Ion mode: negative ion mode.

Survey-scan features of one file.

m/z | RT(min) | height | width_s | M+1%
143.897 | 0.99 | 2.6e1 | 8 | -
359.855 | 1.00 | 2.8e1 | 11 | -
240.856 | 1.02 | 3.1e1 | 13 | -
394.785 | 1.04 | 3.3e1 | 7 | -
374.036 | 1.04 | 2.5e1 | 4 | -
749.848 | 1.05 | 2.8e1 | 11 | -
890.732 | 1.05 | 2.1e1 | 7 | -
484.801 | 1.07 | 3.4e1 | 10 | -
375.852 | 1.07 | 3.3e1 | 12 | -
247.929 | 1.07 | 2.5e1 | 8 | -
494.816 | 1.09 | 3.4e1 | 16 | -
615.967 | 1.09 | 2.8e1 | 6 | -
733.879 | 1.09 | 2.4e1 | 5 | -
557.908 | 1.09 | 2.3e1 | 11 | -
611.956 | 1.11 | 3.4e1 | 5 | -
144.894 | 1.11 | 3.2e1 | 14 | -
143.893 | 1.11 | 2.9e1 | 29 | -
438.776 | 1.11 | 2.9e1 | 9 | -
410.782 | 1.11 | 2.1e1 | 5 | -
315.948 | 1.11 | 2.1e1 | 9 | -
332.817 | 1.12 | 3.2e1 | 7 | -
330.815 | 1.12 | 2.5e1 | 9 | -
142.893 | 1.12 | 2.4e1 | 9 | -
148.895 | 1.12 | 2.2e1 | 12 | -
140.896 | 1.16 | 2.8e1 | 12 | -
144.889 | 1.17 | 2.8e1 | 7 | -
145.896 | 1.17 | 1.9e1 | 14 | -
491.953 | 1.19 | 3.0e1 | 8 | -
476.787 | 1.21 | 2.4e1 | 6 | -
474.792 | 1.24 | 2.7e1 | 6 | -
190.885 | 1.24 | 1.7e1 | 5 | -
341.100 | 1.26 | 1.6e1 | 6 | -
406.783 | 1.28 | 3.0e1 | 7 | -
301.783 | 1.29 | 3.2e1 | 13 | -
238.857 | 1.31 | 2.2e1 | 6 | -
234.909 | 1.33 | 3.1e1 | 4 | -
247.932 | 1.33 | 2.6e1 | 12 | -
163.883 | 1.33 | 2.2e1 | 7 | -
458.790 | 1.33 | 2.1e1 | 7 | -
166.885 | 1.33 | 1.9e1 | 15 | -
493.948 | 1.34 | 3.1e1 | 8 | -
140.892 | 1.34 | 2.2e1 | 6 | -
419.795 | 1.34 | 1.7e1 | 8 | -
310.782 | 1.36 | 3.1e1 | 15 | -
240.859 | 1.39 | 3.4e1 | 19 | -
359.988 | 1.41 | 3.3e1 | 5 | -
462.770 | 1.41 | 2.7e1 | 6 | -
418.784 | 1.43 | 3.2e1 | 6 | -
299.780 | 1.43 | 2.8e1 | 7 | -
111.005 | 1.43 | 2.7e1 | 7 | -
190.887 | 1.43 | 2.4e1 | 8 | -
404.935 | 1.43 | 2.3e1 | 7 | -
318.894 | 1.43 | 2.2e1 | 4 | -
429.794 | 1.43 | 2.1e1 | 13 | -
726.980 | 1.45 | 2.7e1 | 4 | -
234.944 | 1.45 | 2.0e1 | 5 | -
466.784 | 1.48 | 1.7e1 | 11 | -
310.777 | 1.50 | 3.4e1 | 14 | -
638.836 | 1.53 | 3.2e1 | 6 | -
312.807 | 1.60 | 3.4e1 | 5 | -
474.706 | 1.60 | 2.3e1 | 10 | -
441.937 | 1.60 | 2.3e1 | 10 | -
578.705 | 1.62 | 3.4e1 | 7 | -
301.934 | 1.62 | 2.4e1 | 4 | -
200.942 | 1.63 | 3.3e1 | 8 | -
169.911 | 1.63 | 3.2e1 | 6 | -
403.771 | 1.63 | 3.0e1 | 7 | -
231.006 | 1.63 | 2.5e1 | 4 | -
156.955 | 1.65 | 3.5e1 | 6 | -
718.745 | 1.65 | 3.4e1 | 6 | -
236.871 | 1.65 | 3.3e1 | 8 | -
424.813 | 1.65 | 2.9e1 | 7 | -
433.809 | 1.65 | 2.9e1 | 7 | -
481.778 | 1.65 | 2.8e1 | 9 | -
299.777 | 1.67 | 2.8e1 | 8 | -
572.704 | 1.68 | 2.4e1 | 7 | -
324.885 | 1.68 | 1.8e1 | 7 | -
504.856 | 1.70 | 3.1e1 | 8 | -
144.891 | 1.70 | 2.2e1 | 5 | -
475.708 | 1.72 | 2.6e1 | 8 | -
143.895 | 1.72 | 2.4e1 | 23 | -
490.783 | 1.72 | 1.7e1 | 11 | -
362.722 | 1.77 | 3.5e1 | 9 | -
166.886 | 1.77 | 1.5e1 | 16 | -
631.172 | 1.77 | 1.3e1 | 6 | -
453.664 | 1.79 | 1.6e1 | 8 | -
363.713 | 1.80 | 3.1e1 | 7 | -
401.794 | 1.80 | 1.8e1 | 13 | -
217.825 | 1.80 | 1.1e1 | 8 | -
299.783 | 1.82 | 2.8e1 | 18 | -
188.882 | 1.82 | 1.8e1 | 30 | -
190.883 | 1.84 | 3.0e1 | 14 | -
163.884 | 1.84 | 1.6e1 | 24 | -
433.655 | 1.84 | 1.3e1 | 8 | -
394.819 | 1.87 | 2.5e1 | 12 | -
640.995 | 1.89 | 1.4e1 | 8 | -
536.703 | 1.90 | 1.4e1 | 6 | -
396.833 | 1.92 | 1.6e1 | 6 | -
310.775 | 1.94 | 2.7e1 | 6 | -
148.899 | 1.94 | 2.0e1 | 9 | -
